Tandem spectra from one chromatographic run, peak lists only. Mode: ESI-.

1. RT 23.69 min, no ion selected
712.2000 99
718.8000 99
735.1000 99
742.5000 99
761.5000 99
777.9000 99
794.3000 99
795.4000 99
811.9000 99
834.6000 100
837.5000 100
890.5000 99
893.0000 99
909.5000 100

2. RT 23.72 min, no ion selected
713.8000 88
736.6000 88
759.6000 88
777.1000 88
783.5000 89
789.8000 88
802.5000 89
818.9000 89
830.4000 100
845.2000 88
862.8000 88
869.2000 88
894.6000 89
902.3000 94

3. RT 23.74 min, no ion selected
719.3000 98
754.8000 99
771.2000 98
777.6000 99
794.0000 99
810.5000 99
815.9000 98
823.4000 100
843.3000 98
853.6000 98
873.6000 98
886.3000 99
892.6000 98
903.7000 98

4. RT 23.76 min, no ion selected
746.8000 99
750.4000 100
756.7000 99
761.9000 99
763.1000 99
766.7000 100
769.2000 99
792.1000 100
803.2000 99
808.6000 99
851.3000 100
855.0000 99
867.8000 100
877.8000 100

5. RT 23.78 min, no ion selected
701.6000 96
705.5000 96
709.3000 96
738.4000 96
750.9000 96
771.3000 96
787.7000 96
789.9000 100
800.2000 96
857.0000 96
859.6000 96
866.0000 96
886.3000 96
906.4000 96

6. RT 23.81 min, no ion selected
743.1000 88
746.7000 87
772.1000 87
788.5000 87
812.4000 88
841.3000 87
848.7000 87
857.7000 87
864.2000 87
880.3000 100
881.5000 87
894.4000 87
906.9000 87
910.8000 87

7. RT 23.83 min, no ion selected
708.0000 99
721.6000 100
740.6000 100
767.2000 100
783.6000 100
806.5000 100
845.9000 99
846.9000 99
849.7000 100
853.3000 99
862.3000 100
872.4000 100
901.6000 99
911.7000 100

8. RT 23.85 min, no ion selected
715.8000 88
732.3000 89
742.5000 88
748.8000 88
814.5000 88
821.3000 100
824.9000 88
825.6000 99
847.5000 88
870.5000 88
873.9000 88
880.2000 88
903.3000 88
914.4000 88

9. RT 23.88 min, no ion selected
707.5000 78
723.9000 79
758.0000 79
764.3000 78
773.4000 78
777.1000 78
789.9000 78
813.6000 78
822.6000 78
841.9000 84
842.6000 100
856.7000 78
873.0000 78
898.7000 78

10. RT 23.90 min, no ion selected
716.7000 100
733.1000 100
745.9000 99
758.6000 100
764.9000 99
771.4000 99
838.3000 99
844.7000 99
854.6000 100
861.0000 99
863.7000 99
880.0000 100
886.4000 99
906.5000 99

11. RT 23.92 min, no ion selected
701.3000 98
713.8000 99
723.7000 100
740.1000 99
741.3000 99
756.7000 99
805.9000 99
811.4000 99
822.4000 99
829.7000 99
838.8000 99
849.1000 99
855.3000 99
888.2000 99

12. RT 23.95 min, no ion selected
754.6000 100
762.2000 100
765.8000 99
775.1000 99
782.3000 100
791.4000 99
797.6000 100
814.0000 99
830.4000 100
846.9000 100
856.9000 99
863.3000 99
896.2000 99
906.4000 100

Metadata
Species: Homo sapiens
Preparation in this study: Folch lipid extraction of cell pellets with EquiSPLASH and ceramide internal standards; LC-MS/MS on Agilent 6490 QQQ with precursor and neutral loss scans (MS+, MS-, NL87, NL141, P184, P241-P369, P264).
Strain: hMEC FL2
Method: NL87 scan
Material: mammary epithelial stem-like cells
Data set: Glucose-6-phosphate-dehydrogenase on old peroxisomes maintains self-renewal of epithelial stem cells after asymmetric cell division
Accession: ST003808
